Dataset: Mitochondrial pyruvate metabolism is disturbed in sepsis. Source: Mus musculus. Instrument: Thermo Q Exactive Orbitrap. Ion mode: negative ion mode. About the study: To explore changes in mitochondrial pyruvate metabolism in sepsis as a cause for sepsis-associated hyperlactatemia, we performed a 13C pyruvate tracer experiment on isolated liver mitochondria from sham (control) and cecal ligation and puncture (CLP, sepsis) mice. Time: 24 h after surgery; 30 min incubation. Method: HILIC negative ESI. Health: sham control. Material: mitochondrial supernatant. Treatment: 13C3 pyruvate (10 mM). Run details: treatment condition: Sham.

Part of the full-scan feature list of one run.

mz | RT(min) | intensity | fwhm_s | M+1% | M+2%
226.154 | 23.19 | 6.7e5 | 10 | - | -
241.107 | 23.19 | 5.8e5 | 50 | - | -
388.196 | 23.19 | 4.0e5 | 37 | - | -
280.154 | 23.19 | 3.6e5 | 3 | - | -
226.153 | 23.20 | 6.3e5 | 9 | - | -
226.134 | 23.20 | 5.4e5 | 15 | - | -
195.102 | 23.20 | 3.0e5 | 116 | - | -
238.144 | 23.20 | 3.7e6 | 78 | - | -
298.164 | 23.20 | 1.7e6 | 60 | - | -
261.153 | 23.20 | 1.3e6 | 15 | - | -
271.246 | 23.20 | 1.0e6 | 18 | - | -
450.296 | 23.20 | 6.2e5 | 11 | - | -
271.165 | 23.20 | 5.3e5 | 34 | - | -
284.102 | 23.20 | 4.1e5 | 40 | - | -
513.318 | 23.20 | 4.0e5 | 26 | - | -
401.264 | 23.20 | 3.5e5 | 18 | - | -
526.358 | 23.20 | 3.2e5 | 15 | - | -
226.138 | 23.21 | 3.1e6 | 14 | - | -
129.111 | 23.21 | 2.1e6 | 17 | - | -
286.128 | 23.21 | 9.4e5 | 88 | - | -
224.148 | 23.21 | 7.1e5 | 19 | - | -
437.222 | 23.21 | 5.7e5 | 7 | - | -
173.118 | 23.21 | 3.7e5 | 26 | - | -
172.134 | 23.22 | 5.4e5 | 23 | - | -
353.279 | 23.23 | 8.6e6 | 18 | - | -
255.142 | 23.23 | 5.6e6 | 17 | - | -
507.344 | 23.23 | 1.9e6 | 15 | 32 | -
525.354 | 23.23 | 1.0e6 | 19 | - | -
580.433 | 23.23 | 6.8e5 | 11 | 34 | -
179.108 | 23.23 | 3.4e5 | 35 | - | -
450.234 | 23.23 | 3.1e5 | 15 | - | -
165.056 | 23.24 | 5.6e5 | 16 | - | -
97.066 | 23.24 | 3.4e5 | 38 | - | -
201.113 | 23.25 | 2.0e6 | 17 | 11 | -
225.100 | 23.25 | 7.5e5 | 14 | - | -
493.327 | 23.25 | 5.3e5 | 19 | - | -
215.092 | 23.25 | 3.1e5 | 19 | - | -
270.243 | 23.26 | 6.3e6 | 19 | - | -
223.145 | 23.26 | 5.6e6 | 18 | - | -
354.282 | 23.26 | 1.8e6 | 17 | - | -
354.063 | 23.26 | 1.2e6 | 13 | - | -
328.247 | 23.26 | 9.4e5 | 25 | - | -
539.333 | 23.26 | 6.0e5 | 14 | - | -
509.287 | 23.26 | 4.1e5 | 9 | - | -
468.344 | 23.26 | 3.3e5 | 14 | - | -
373.233 | 23.28 | 3.0e5 | 27 | - | -
251.175 | 23.29 | 3.2e5 | 24 | - | -
244.118 | 23.30 | 1.6e6 | 25 | - | -
282.133 | 23.33 | 3.8e6 | 16 | - | -
372.201 | 23.33 | 1.0e6 | 22 | - | -
325.175 | 23.33 | 7.8e5 | 16 | - | -
194.082 | 23.33 | 5.0e5 | 118 | - | -
256.146 | 23.33 | 3.2e5 | 13 | - | -
262.180 | 23.34 | 9.9e5 | 27 | - | -
271.154 | 23.34 | 9.8e5 | 21 | - | -
315.118 | 23.34 | 8.1e5 | 17 | - | -
316.138 | 23.34 | 3.5e5 | 89 | - | -
348.156 | 23.35 | 3.6e5 | 28 | - | -
180.103 | 23.37 | 2.3e6 | 17 | - | -
283.137 | 23.37 | 6.1e5 | 14 | - | -
210.113 | 23.40 | 6.1e6 | 17 | - | -
301.212 | 23.40 | 1.5e6 | 24 | - | -
314.159 | 23.40 | 1.4e6 | 57 | - | -
164.084 | 23.40 | 3.4e5 | 16 | - | -
314.196 | 23.41 | 2.4e6 | 19 | 18 | -
224.092 | 23.42 | 1.3e6 | 18 | - | -
241.191 | 23.42 | 1.1e6 | 34 | - | -
99.009 | 23.42 | 8.9e5 | 3 | - | -
338.268 | 23.42 | 3.6e5 | 18 | - | -
300.144 | 23.44 | 1.1e6 | 44 | - | -
198.088 | 23.44 | 7.8e5 | 13 | - | -
258.170 | 23.45 | 1.1e6 | 35 | - | -
244.154 | 23.47 | 4.9e6 | 20 | 13 | -
211.117 | 23.47 | 7.1e5 | 16 | - | -
282.206 | 23.48 | 1.4e6 | 37 | - | -
185.118 | 23.48 | 7.8e5 | 35 | - | -
99.009 | 23.51 | 9.7e5 | 5 | - | -
139.076 | 23.52 | 5.0e6 | 21 | 9 | -
334.177 | 23.52 | 3.3e5 | 56 | - | -
215.128 | 23.55 | 4.7e6 | 16 | - | -
379.295 | 23.55 | 1.2e6 | 17 | - | -
99.009 | 23.55 | 9.6e5 | 4 | - | -
343.258 | 23.58 | 2.7e6 | 31 | 17 | -
221.129 | 23.58 | 3.8e5 | 23 | - | -
216.132 | 23.59 | 5.7e5 | 15 | - | -
340.303 | 23.59 | 3.1e5 | 28 | - | -
251.115 | 23.60 | 9.3e5 | 15 | - | -
206.118 | 23.61 | 3.1e6 | 20 | 14 | -
283.238 | 23.61 | 8.7e5 | 32 | - | -
359.253 | 23.62 | 4.1e5 | 48 | - | -
329.206 | 23.64 | 5.9e5 | 20 | - | -
385.269 | 23.64 | 4.2e5 | 29 | - | -
356.169 | 23.64 | 3.5e5 | 62 | - | -
196.098 | 23.65 | 2.0e6 | 33 | - | -
127.113 | 23.65 | 1.7e6 | 16 | - | -
226.139 | 23.66 | 4.5e5 | 10 | - | -
332.162 | 23.66 | 4.4e5 | 22 | - | -
137.061 | 23.66 | 3.5e5 | 45 | - | -
313.248 | 23.68 | 3.7e5 | 42 | - | -
212.165 | 23.69 | 9.2e6 | 25 | - | -
323.196 | 23.69 | 3.9e5 | 47 | - | -
271.129 | 23.69 | 3.6e5 | 18 | - | -
225.160 | 23.69 | 3.1e5 | 79 | - | -
316.167 | 23.70 | 8.8e5 | 18 | - | -
295.201 | 23.71 | 7.7e5 | 29 | - | -
358.185 | 23.71 | 3.1e5 | 94 | - | -
213.169 | 23.72 | 1.3e6 | 25 | - | -
169.050 | 23.72 | 3.9e5 | 186 | - | -
210.070 | 23.72 | 3.1e5 | 33 | - | -
238.108 | 23.73 | 1.1e6 | 25 | - | -
273.181 | 23.73 | 4.1e5 | 22 | - | -
265.131 | 23.73 | 3.4e5 | 22 | - | -
99.009 | 23.77 | 7.6e5 | 6 | - | -
355.222 | 23.77 | 3.9e5 | 27 | - | -
223.082 | 23.78 | 1.1e6 | 126 | - | -
252.087 | 23.78 | 6.9e5 | 14 | - | -
181.123 | 23.78 | 4.7e5 | 29 | - | -
220.097 | 23.79 | 2.2e6 | 14 | 15 | -
224.165 | 23.79 | 1.5e6 | 35 | - | -
343.185 | 23.80 | 7.2e5 | 19 | - | -
129.092 | 23.81 | 1.7e6 | 24 | - | -
208.153 | 23.81 | 4.3e5 | 26 | - | -
264.123 | 23.82 | 1.6e6 | 18 | - | -
168.139 | 23.82 | 1.1e6 | 29 | - | -
137.024 | 23.82 | 3.1e5 | 61 | - | -
211.097 | 23.82 | 3.0e5 | 26 | - | -
357.274 | 23.83 | 3.5e5 | 68 | - | -
270.134 | 23.84 | 7.1e6 | 15 | 12 | -
184.098 | 23.84 | 2.3e6 | 19 | - | -
339.300 | 23.84 | 1.3e6 | 30 | - | -
411.321 | 23.84 | 1.3e6 | 17 | 25 | -
208.097 | 23.84 | 7.4e5 | 37 | - | -
327.227 | 23.84 | 4.2e5 | 20 | - | -
322.164 | 23.84 | 3.7e5 | 34 | - | -
308.185 | 23.84 | 3.1e5 | 12 | - | -
207.150 | 23.85 | 2.9e6 | 29 | - | -
400.325 | 23.85 | 1.2e6 | 29 | - | -
343.222 | 23.85 | 3.8e5 | 29 | - | -
510.328 | 23.85 | 3.1e5 | 14 | - | -
253.155 | 23.86 | 3.5e6 | 25 | 14 | -
375.277 | 23.86 | 5.0e5 | 26 | - | -
276.136 | 23.86 | 4.9e5 | 11 | - | -
210.066 | 23.86 | 4.2e5 | 82 | - | -
274.129 | 23.87 | 1.3e6 | 28 | - | -
467.312 | 23.87 | 4.8e5 | 13 | - | -
399.321 | 23.88 | 4.6e6 | 30 | - | -
169.123 | 23.88 | 1.1e6 | 14 | - | -
385.305 | 23.88 | 3.0e5 | 30 | - | -
300.180 | 23.89 | 9.8e6 | 17 | 17 | -
213.113 | 23.89 | 7.3e6 | 13 | - | -
99.009 | 23.89 | 8.5e5 | 5 | - | -
283.165 | 23.90 | 3.4e5 | 48 | - | -
302.260 | 23.90 | 3.4e5 | 11 | - | -
123.081 | 23.90 | 1.5e6 | 16 | - | -
260.149 | 23.91 | 6.2e6 | 14 | 12 | -
222.149 | 23.91 | 3.0e6 | 24 | 15 | -
214.116 | 23.91 | 8.8e5 | 11 | - | -
225.113 | 23.91 | 6.5e5 | 36 | - | -
242.175 | 23.93 | 9.0e6 | 18 | 13 | -
313.212 | 23.93 | 2.9e6 | 21 | 20 | -
192.139 | 23.93 | 1.1e6 | 33 | - | -
285.253 | 23.93 | 7.1e5 | 22 | - | -
299.232 | 23.93 | 6.8e5 | 24 | - | -
206.155 | 23.93 | 3.8e5 | 25 | - | -
242.132 | 23.94 | 1.5e6 | 5 | - | -
287.196 | 23.94 | 8.8e5 | 22 | - | -
216.132 | 23.94 | 3.8e5 | 15 | - | -
100.926 | 23.94 | 3.0e5 | 42 | - | -
582.449 | 23.95 | 4.7e5 | 18 | 44 | -
269.194 | 23.96 | 3.7e5 | 26 | - | -
242.132 | 23.98 | 2.2e6 | 6 | - | -
483.307 | 23.98 | 1.8e6 | 13 | 24 | -
487.302 | 23.98 | 3.3e5 | 25 | - | -
198.150 | 23.99 | 2.2e6 | 19 | - | -
140.108 | 23.99 | 1.8e6 | 18 | - | -
338.126 | 23.99 | 4.8e5 | 18 | - | -
343.063 | 23.99 | 4.2e5 | 15 | - | -
341.242 | 23.99 | 3.9e5 | 148 | - | -
286.201 | 23.99 | 3.2e5 | 15 | - | -
196.134 | 24.00 | 5.9e6 | 19 | 13 | -
278.115 | 24.00 | 5.7e5 | 19 | - | -
515.297 | 24.00 | 3.0e5 | 13 | - | -
483.270 | 24.01 | 6.8e5 | 13 | - | -
343.066 | 24.01 | 5.5e5 | 13 | - | -
501.281 | 24.01 | 3.3e5 | 33 | - | -
243.170 | 24.01 | 3.2e5 | 40 | - | -
452.213 | 24.02 | 3.3e6 | 17 | 17 | -
224.092 | 24.02 | 2.4e6 | 17 | - | -
471.307 | 24.02 | 8.9e5 | 20 | - | -
507.269 | 24.02 | 8.0e5 | 11 | 28 | -
239.148 | 24.02 | 5.2e5 | 76 | - | -
316.138 | 24.02 | 3.6e5 | 31 | - | -
422.202 | 24.02 | 3.4e5 | 19 | - | -
369.274 | 24.02 | 3.2e5 | 25 | - | -
327.116 | 24.02 | 3.2e5 | 15 | - | -
324.141 | 24.03 | 1.7e6 | 14 | 17 | -
243.136 | 24.03 | 1.6e6 | 18 | - | -
327.263 | 24.03 | 1.2e6 | 25 | - | -
253.191 | 24.03 | 7.4e5 | 17 | - | -
280.154 | 24.03 | 6.2e5 | 71 | - | -
152.144 | 24.03 | 5.3e5 | 14 | - | -
97.066 | 24.03 | 5.2e5 | 16 | - | -
525.318 | 24.03 | 3.9e5 | 29 | - | -
340.068 | 24.03 | 3.1e5 | 13 | - | -
241.155 | 24.04 | 4.5e5 | 74 | - | -
356.261 | 24.04 | 3.5e5 | 21 | - | -
557.345 | 24.05 | 9.3e5 | 18 | - | -
272.149 | 24.06 | 1.5e6 | 22 | 16 | -
354.190 | 24.06 | 1.2e6 | 17 | - | -
342.063 | 24.07 | 5.2e6 | 17 | - | -
244.143 | 24.07 | 3.1e6 | 17 | - | -
274.201 | 24.07 | 2.3e6 | 15 | 16 | -
305.134 | 24.07 | 8.2e5 | 17 | - | -
264.123 | 24.07 | 5.6e5 | 3 | - | -
380.246 | 24.07 | 3.5e5 | 12 | - | -
570.412 | 24.07 | 3.1e5 | 9 | - | -
355.258 | 24.08 | 1.6e6 | 16 | - | -
596.428 | 24.08 | 4.3e5 | 18 | - | -
167.071 | 24.08 | 3.5e5 | 21 | - | -
494.332 | 24.08 | 3.3e5 | 22 | - | -
537.318 | 24.09 | 1.4e6 | 13 | 31 | -
283.173 | 24.09 | 4.8e5 | 38 | - | -
514.358 | 24.10 | 3.0e5 | 11 | - | -
527.333 | 24.11 | 6.6e5 | 17 | - | -
285.261 | 24.11 | 7.5e6 | 15 | 8 | -
330.227 | 24.11 | 1.9e6 | 16 | 18 | -
172.134 | 24.11 | 3.5e5 | 16 | - | -
242.099 | 24.11 | 3.4e5 | 10 | - | -
242.147 | 24.12 | 2.3e6 | 6 | - | -
242.149 | 24.12 | 8.3e5 | 13 | - | -
242.150 | 24.12 | 8.3e5 | 3 | - | -
513.354 | 24.13 | 1.2e6 | 12 | - | -
315.227 | 24.13 | 3.4e5 | 30 | - | -
209.067 | 24.14 | 3.9e6 | 133 | - | -
114.092 | 24.14 | 1.5e6 | 22 | - | -
271.084 | 24.14 | 1.1e6 | 121 | - | -
199.108 | 24.14 | 3.8e5 | 14 | - | -
330.146 | 24.14 | 3.6e5 | 13 | - | -
270.206 | 24.15 | 1.8e6 | 15 | - | -
73.029 | 24.16 | 4.6e6 | 3 | - | -
270.087 | 24.16 | 1.6e6 | 128 | - | -
413.301 | 24.16 | 3.8e5 | 45 | - | -
251.131 | 24.18 | 6.0e5 | 17 | - | -
247.154 | 24.18 | 4.2e5 | 15 | - | -
281.186 | 24.20 | 1.2e6 | 35 | 17 | -
344.169 | 24.20 | 4.2e5 | 91 | - | -
302.196 | 24.21 | 2.0e6 | 73 | - | -
497.359 | 24.23 | 1.1e6 | 13 | 27 | -
324.191 | 24.23 | 8.2e5 | 14 | - | -
200.092 | 24.23 | 3.3e5 | 10 | - | -
415.243 | 24.23 | 3.0e5 | 5 | - | -
370.185 | 24.24 | 4.5e5 | 45 | - | -
513.318 | 24.24 | 3.3e5 | 33 | - | -
298.184 | 24.24 | 3.0e5 | 13 | - | -
226.137 | 24.25 | 3.2e6 | 10 | - | -
491.273 | 24.25 | 1.4e6 | 10 | - | -
508.339 | 24.25 | 9.3e5 | 21 | - | -
468.315 | 24.25 | 4.9e5 | 20 | - | -
270.170 | 24.27 | 3.8e6 | 33 | 17 | -
322.131 | 24.27 | 1.7e6 | 23 | - | -
521.323 | 24.27 | 1.5e6 | 17 | 28 | -
455.311 | 24.27 | 1.2e6 | 22 | - | -
199.134 | 24.27 | 1.0e6 | 23 | - | -
570.339 | 24.27 | 3.7e5 | 21 | - | -
255.072 | 24.27 | 3.6e5 | 68 | - | -
185.129 | 24.27 | 3.4e5 | 23 | - | -
278.138 | 24.27 | 3.1e5 | 6 | - | -
436.218 | 24.28 | 7.5e6 | 14 | 18 | 7
74.033 | 24.28 | 3.1e6 | 17 | - | -
297.180 | 24.28 | 2.0e6 | 17 | - | -
467.312 | 24.28 | 1.5e6 | 19 | - | -
580.433 | 24.28 | 4.4e5 | 21 | - | -
470.331 | 24.28 | 3.5e5 | 26 | - | -
510.391 | 24.28 | 3.3e5 | 7 | - | -
138.020 | 24.28 | 3.0e5 | 36 | - | -
126.129 | 24.29 | 2.0e6 | 17 | - | -
99.009 | 24.29 | 9.4e5 | 50 | - | -
453.278 | 24.29 | 5.1e5 | 5 | - | -
492.277 | 24.29 | 4.1e5 | 6 | - | -
411.285 | 24.29 | 3.2e5 | 17 | - | -
128.108 | 24.30 | 4.2e6 | 9 | - | -
388.196 | 24.30 | 4.6e5 | 25 | - | -
342.154 | 24.30 | 4.6e5 | 25 | - | -
484.302 | 24.30 | 3.7e5 | 9 | - | -
112.002 | 24.30 | 3.0e5 | 6 | - | -
226.151 | 24.31 | 4.6e6 | 3 | - | -
652.490 | 24.31 | 1.2e6 | 16 | - | -
229.154 | 24.31 | 3.6e5 | 15 | - | -
439.316 | 24.31 | 3.0e5 | 10 | - | -
226.138 | 24.32 | 5.2e6 | 9 | - | -
455.302 | 24.32 | 3.8e6 | 14 | 13 | -
523.339 | 24.32 | 1.5e6 | 37 | 31 | -
469.328 | 24.32 | 1.2e6 | 34 | - | -
226.135 | 24.32 | 1.2e6 | 11 | - | -
541.349 | 24.32 | 1.1e6 | 30 | 32 | -
724.411 | 24.32 | 8.0e5 | 14 | - | -
226.132 | 24.32 | 7.6e5 | 3 | - | -
493.327 | 24.32 | 7.2e5 | 24 | - | -
406.207 | 24.32 | 6.1e5 | 19 | - | -
553.312 | 24.32 | 5.6e5 | 17 | - | -
450.234 | 24.32 | 5.0e5 | 18 | - | -
380.076 | 24.32 | 4.8e5 | 9 | - | -
497.286 | 24.32 | 4.3e5 | 37 | - | -
528.328 | 24.32 | 4.3e5 | 23 | - | -
481.291 | 24.32 | 3.8e5 | 39 | - | -
467.275 | 24.32 | 3.8e5 | 15 | - | -
465.296 | 24.32 | 3.6e5 | 21 | - | -
227.142 | 24.32 | 3.3e6 | 17 | 14 | 20
326.068 | 24.32 | 2.0e6 | 15 | - | -
289.139 | 24.32 | 4.3e5 | 22 | - | -
429.259 | 24.32 | 4.0e5 | 21 | - | -
456.314 | 24.32 | 3.5e5 | 21 | - | -
439.280 | 24.32 | 3.4e5 | 19 | - | -
226.133 | 24.33 | 8.8e5 | 7 | - | -
309.150 | 24.33 | 7.8e5 | 21 | - | -
285.189 | 24.33 | 3.3e5 | 16 | - | -
226.139 | 24.34 | 6.2e6 | 11 | - | -
226.150 | 24.34 | 5.2e6 | 16 | - | -
476.282 | 24.34 | 2.8e6 | 14 | - | -
226.153 | 24.34 | 1.5e6 | 11 | - | -
129.111 | 24.34 | 4.2e5 | 14 | - | -
100.926 | 24.34 | 3.2e5 | 37 | - | -
262.120 | 24.35 | 1.4e6 | 21 | - | -
397.306 | 24.35 | 3.5e5 | 14 | - | -
311.121 | 24.36 | 8.6e5 | 17 | - | -
495.343 | 24.36 | 6.1e5 | 24 | - | -
524.370 | 24.36 | 4.2e5 | 28 | - | -
636.495 | 24.36 | 4.0e5 | 13 | - | -
75.034 | 24.36 | 3.7e5 | 13 | - | -
485.359 | 24.36 | 3.2e5 | 10 | - | -
336.147 | 24.36 | 3.2e5 | 19 | - | -
182.155 | 24.37 | 2.5e6 | 18 | 14 | -
326.159 | 24.37 | 8.6e5 | 54 | - | -
264.118 | 24.37 | 6.3e5 | 12 | - | -
725.415 | 24.37 | 3.8e5 | 12 | - | -
88.988 | 24.37 | 3.4e5 | 12 | - | -
225.683 | 24.37 | 3.2e5 | 4 | - | -
372.033 | 24.37 | 3.1e5 | 14 | - | -
539.333 | 24.38 | 1.4e6 | 27 | - | -
507.344 | 24.38 | 1.1e6 | 24 | - | -
324.120 | 24.38 | 9.1e5 | 18 | - | -
284.102 | 24.38 | 7.7e5 | 19 | - | -
653.494 | 24.38 | 6.1e5 | 15 | - | -
477.285 | 24.38 | 5.1e5 | 13 | - | -
553.349 | 24.38 | 3.9e5 | 14 | - | -
117.925 | 24.38 | 3.3e5 | 42 | - | -
346.101 | 24.38 | 3.1e5 | 12 | - | -
308.146 | 24.39 | 4.7e6 | 22 | - | -
509.323 | 24.39 | 5.3e5 | 41 | - | -
73.031 | 24.39 | 4.8e5 | 13 | - | -
226.154 | 24.40 | 1.4e6 | 9 | - | -
226.166 | 24.40 | 3.6e5 | 14 | - | -
555.329 | 24.41 | 4.4e5 | 48 | - | -
538.349 | 24.41 | 3.9e5 | 19 | - | -
468.307 | 24.41 | 3.4e5 | 15 | - | -
284.149 | 24.42 | 1.9e6 | 31 | - | -
628.282 | 24.42 | 5.5e5 | 23 | - | -
102.028 | 24.42 | 3.9e5 | 26 | - | -
507.268 | 24.43 | 3.6e5 | 10 | - | -
207.122 | 24.43 | 3.2e5 | 26 | - | -
226.173 | 24.43 | 3.1e5 | 6 | - | -
540.365 | 24.44 | 4.1e5 | 26 | - | -
512.334 | 24.45 | 1.8e6 | 13 | 28 | -
259.137 | 24.45 | 1.1e6 | 15 | - | -
310.125 | 24.45 | 3.7e5 | 26 | - | -
497.322 | 24.48 | 6.8e5 | 26 | - | -
241.191 | 24.48 | 4.7e5 | 33 | - | -
154.124 | 24.48 | 3.9e5 | 23 | - | -
285.152 | 24.48 | 3.6e5 | 19 | - | -
358.058 | 24.48 | 3.4e5 | 13 | - | -
137.024 | 24.48 | 3.1e5 | 23 | - | -
312.144 | 24.49 | 3.0e5 | 13 | - | -
427.280 | 24.50 | 3.5e5 | 18 | - | -
101.024 | 24.51 | 9.5e6 | 52 | - | -
258.134 | 24.51 | 8.9e6 | 15 | - | -
200.129 | 24.51 | 4.0e6 | 15 | 11 | -
301.175 | 24.51 | 6.7e5 | 19 | - | -
299.196 | 24.51 | 4.1e5 | 56 | - | -
345.201 | 24.51 | 3.5e5 | 17 | - | -
172.134 | 24.52 | 3.8e5 | 126 | - | -
169.123 | 24.52 | 3.7e5 | 9 | - | -
286.265 | 24.52 | 3.1e5 | 17 | - | -
285.181 | 24.52 | 1.2e6 | 30 | - | -
540.337 | 24.52 | 4.5e5 | 23 | - | -
536.370 | 24.52 | 3.3e5 | 11 | - | -
227.142 | 24.53 | 1.4e6 | 6 | - | -
481.328 | 24.53 | 5.6e5 | 18 | - | -
525.354 | 24.55 | 2.1e6 | 31 | - | -
102.056 | 24.55 | 3.9e5 | 40 | - | -
267.170 | 24.57 | 5.0e5 | 39 | - | -
574.386 | 24.58 | 8.3e5 | 13 | - | -
327.191 | 24.58 | 7.2e5 | 24 | - | -
526.358 | 24.59 | 7.6e5 | 31 | - | -
575.390 | 24.61 | 3.5e5 | 10 | - | -
195.102 | 24.61 | 3.3e5 | 15 | - | -
407.254 | 24.62 | 3.1e5 | 11 | - | -
312.126 | 24.63 | 1.4e6 | 12 | 17 | -
509.359 | 24.63 | 1.3e6 | 15 | 29 | -
312.144 | 24.63 | 3.1e5 | 9 | - | -
301.248 | 24.64 | 7.0e5 | 22 | - | -
